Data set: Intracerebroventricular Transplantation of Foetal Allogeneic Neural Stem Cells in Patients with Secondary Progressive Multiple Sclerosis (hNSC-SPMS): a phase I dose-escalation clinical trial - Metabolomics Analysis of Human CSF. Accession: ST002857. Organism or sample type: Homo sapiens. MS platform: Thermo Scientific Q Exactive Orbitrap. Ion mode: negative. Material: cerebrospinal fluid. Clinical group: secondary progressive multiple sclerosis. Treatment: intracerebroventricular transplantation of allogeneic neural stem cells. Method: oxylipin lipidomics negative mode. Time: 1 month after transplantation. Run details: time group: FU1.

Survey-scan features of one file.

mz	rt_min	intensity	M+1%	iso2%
315.9488	1.48	7.3e4	-	-
300.9996	1.48	6.5e4	-	-
302.9957	1.48	5.9e4	-	-
355.9690	1.48	4.7e4	-	-
302.9220	1.48	3.4e4	-	-
291.8847	1.48	3.1e4	-	-
244.9977	1.48	2.3e4	-	-
275.0008	1.48	2.3e4	-	-
199.1083	1.48	2.2e4	-	-
312.9509	1.49	1.7e5	-	-
167.0193	1.49	1.3e5	-	-
153.1024	1.49	7.5e4	-	-
357.9484	1.49	6.6e4	-	-
222.1245	1.49	4.6e4	-	-
146.0238	1.49	3.9e4	-	-
284.9556	1.49	3.6e4	-	-
283.9479	1.49	3.1e4	-	-
172.0971	1.49	2.9e4	-	-
237.1244	1.49	2.3e4	-	-
213.0253	1.50	2.5e5	-	-
329.9534	1.50	1.2e5	-	-
140.0706	1.50	1.2e5	-	-
255.9528	1.50	3.9e4	-	-
328.9950	1.50	3.5e4	-	-
214.0245	1.50	2.4e4	-	-
411.9589	1.50	1.7e5	20	-
183.1132	1.50	5.3e4	-	-
479.9704	1.50	5.2e4	-	-
301.9139	1.50	5.0e4	-	-
403.9721	1.50	4.0e4	-	-
168.0658	1.50	2.8e4	-	-
312.9107	1.50	2.3e4	-	-
447.9179	1.50	2.2e4	-	-
469.9414	1.50	2.1e4	-	-
140.0581	1.51	2.9e4	-	-
152.0707	1.51	2.8e4	-	-
150.9879	1.51	2.4e4	-	-
266.1513	1.51	1.9e4	-	-
127.0865	1.52	2.2e5	-	-
146.9602	1.52	1.7e5	-	-
126.0549	1.52	1.5e5	-	-
169.0862	1.52	1.9e4	-	-
181.0975	1.52	7.5e4	-	-
140.0818	1.52	3.1e4	-	-
131.0431	1.52	2.1e4	-	-
204.0887	1.52	2.0e4	-	-
204.9657	1.52	1.9e4	-	-
196.1086	1.53	6.0e4	-	-
231.9674	1.53	2.3e4	-	-
122.0236	1.53	2.1e4	-	-
239.1399	1.53	2.1e4	-	-
207.1135	1.54	3.5e4	-	-
184.0972	1.54	3.3e4	-	-
202.9644	1.54	2.1e4	-	-
252.1354	1.54	2.5e4	-	-
141.0547	1.54	2.0e4	-	-
573.1090	1.55	2.1e4	-	-
250.1560	1.56	2.3e4	-	-
209.0928	1.56	3.2e4	-	-
256.1303	1.56	2.3e4	-	-
286.1312	1.56	1.9e4	-	-
211.1084	1.57	2.8e4	-	-
182.0928	1.58	8.2e4	-	-
156.0657	1.58	3.5e4	-	-
114.0741	1.58	2.5e4	-	-
177.1025	1.58	2.2e4	-	-
307.8559	1.58	2.7e4	-	-
117.0446	1.58	2.6e4	-	-
202.1080	1.59	3.0e4	-	-
584.1388	1.59	2.1e4	-	-
213.1129	1.59	2.0e4	-	-
208.1087	1.60	7.4e4	-	-
159.8930	1.60	7.0e4	-	-
196.0722	1.60	2.4e4	-	-
180.9232	1.60	2.0e4	-	-
163.0868	1.60	8.3e4	-	-
169.0974	1.60	6.9e4	-	-
124.0392	1.60	6.1e4	-	-
177.0662	1.60	3.8e4	-	-
255.1351	1.60	3.1e4	-	-
187.9410	1.60	2.3e4	-	-
127.8690	1.61	2.9e4	-	-
200.0824	1.61	2.1e4	-	-
154.0976	1.62	3.9e4	-	-
309.8566	1.62	2.3e4	-	-
192.1137	1.62	4.4e4	-	-
129.0658	1.62	4.0e4	-	-
183.9121	1.62	3.1e4	-	-
122.0599	1.62	2.4e4	-	-
431.1235	1.62	2.0e4	-	-
122.0712	1.63	2.7e4	-	-
108.0554	1.63	2.6e4	-	-
174.0773	1.63	2.5e4	-	-
197.9018	1.63	2.4e4	-	-
149.0710	1.64	1.5e5	-	-
138.0550	1.64	1.3e5	-	-
116.0341	1.64	2.7e4	-	-
132.0655	1.64	2.6e4	-	-
213.0880	1.64	2.1e4	-	-
199.1082	1.64	1.9e4	-	-
236.1040	1.64	4.3e4	-	-
132.0444	1.64	2.5e4	-	-
195.0882	1.64	2.4e4	-	-
237.1356	1.64	2.3e4	-	-
241.8920	1.64	2.2e4	-	-
145.0761	1.64	2.0e4	-	-
323.8845	1.64	2.0e4	-	-
237.0991	1.65	2.6e4	-	-
238.1196	1.65	2.5e4	-	-
198.9358	1.66	2.6e4	-	-
207.1246	1.66	2.3e4	-	-
153.0660	1.66	9.8e4	-	-
206.0931	1.66	9.6e4	-	-
168.1134	1.66	5.5e4	-	-
171.0767	1.66	4.3e4	-	-
234.1247	1.66	3.8e4	-	-
136.8932	1.66	3.5e4	-	-
224.1038	1.66	3.5e4	-	-
310.8545	1.66	2.8e4	-	-
251.1150	1.66	2.7e4	-	-
229.0685	1.66	2.5e4	-	-
131.0431	1.66	2.2e4	-	-
156.0768	1.66	2.2e4	-	-
391.0731	1.66	2.0e4	-	-
165.0660	1.67	9.5e4	-	-
147.0554	1.67	7.3e4	-	-
212.1038	1.67	3.4e4	-	-
297.9009	1.67	2.6e4	-	-
196.9713	1.67	2.1e4	-	-
151.0391	1.68	3.4e4	-	-
137.0457	1.68	2.4e4	-	-
216.1138	1.68	2.0e4	-	-
125.0709	1.69	2.0e5	-	-
155.0817	1.69	1.3e5	-	-
167.0818	1.69	9.8e4	-	-
141.0659	1.69	9.1e4	-	-
135.0553	1.69	8.9e4	-	-
210.0881	1.69	3.7e4	-	-
143.0815	1.69	3.4e4	-	-
257.9136	1.69	2.7e4	-	-
202.9644	1.69	2.0e4	-	-
194.0929	1.70	1.2e5	-	-
192.0773	1.70	7.1e4	-	-
170.0927	1.70	4.6e4	-	-
190.0616	1.70	3.0e4	-	-
141.0295	1.70	2.9e4	-	-
208.0724	1.70	2.2e4	-	-
263.1515	1.70	2.0e4	-	-
119.0336	1.70	7.5e4	-	-
327.9223	1.70	1.9e4	-	-
157.0610	1.71	4.0e4	-	-
110.0428	1.71	3.3e4	-	-
220.1089	1.72	6.7e4	-	-
223.1085	1.72	2.8e4	-	-
223.1197	1.72	2.7e4	-	-
175.0869	1.72	2.4e4	-	-
214.0982	1.72	2.2e4	-	-
277.1307	1.72	1.9e4	-	-
181.8968	1.72	2.9e4	-	-
156.9984	1.72	2.1e4	-	-
149.0539	1.72	2.0e4	-	-
122.0236	1.73	2.5e4	-	-
129.0294	1.73	2.3e4	-	-
135.0189	1.73	2.1e4	-	-
168.0770	1.74	7.1e4	-	-
169.0611	1.74	4.6e4	-	-
145.9298	1.74	3.8e4	-	-
195.0770	1.74	3.2e4	-	-
158.0351	1.74	2.6e4	-	-
260.1154	1.74	2.5e4	-	-
217.0726	1.74	2.4e4	-	-
150.0663	1.74	3.0e5	-	-
183.0768	1.74	6.3e4	-	-
111.0551	1.74	5.7e4	-	-
131.0604	1.74	4.4e4	-	-
126.0297	1.74	4.2e4	-	-
198.0880	1.74	4.1e4	-	-
136.8932	1.74	3.4e4	-	-
181.0612	1.74	2.2e4	-	-
186.0666	1.74	2.2e4	-	-
248.1152	1.74	2.0e4	-	-
209.1040	1.75	3.4e4	-	-
205.0726	1.75	3.3e4	-	-
123.9453	1.75	2.3e4	-	-
167.0456	1.75	2.2e4	-	-
341.9080	1.75	2.0e4	-	-
271.2280	1.75	2.0e4	-	-
197.0926	1.76	5.8e4	-	-
253.9551	1.76	5.8e4	-	-
225.8971	1.76	2.1e4	-	-
151.0503	1.76	1.3e5	-	-
221.1041	1.76	7.0e4	-	-
233.1043	1.76	5.6e4	-	-
239.9030	1.76	5.1e4	-	-
222.0883	1.76	3.9e4	-	-
172.0508	1.76	3.0e4	-	-
162.0776	1.76	2.3e4	-	-
213.0884	1.76	2.1e4	-	-
205.9621	1.76	2.0e4	-	-
232.1091	1.77	3.5e4	-	-
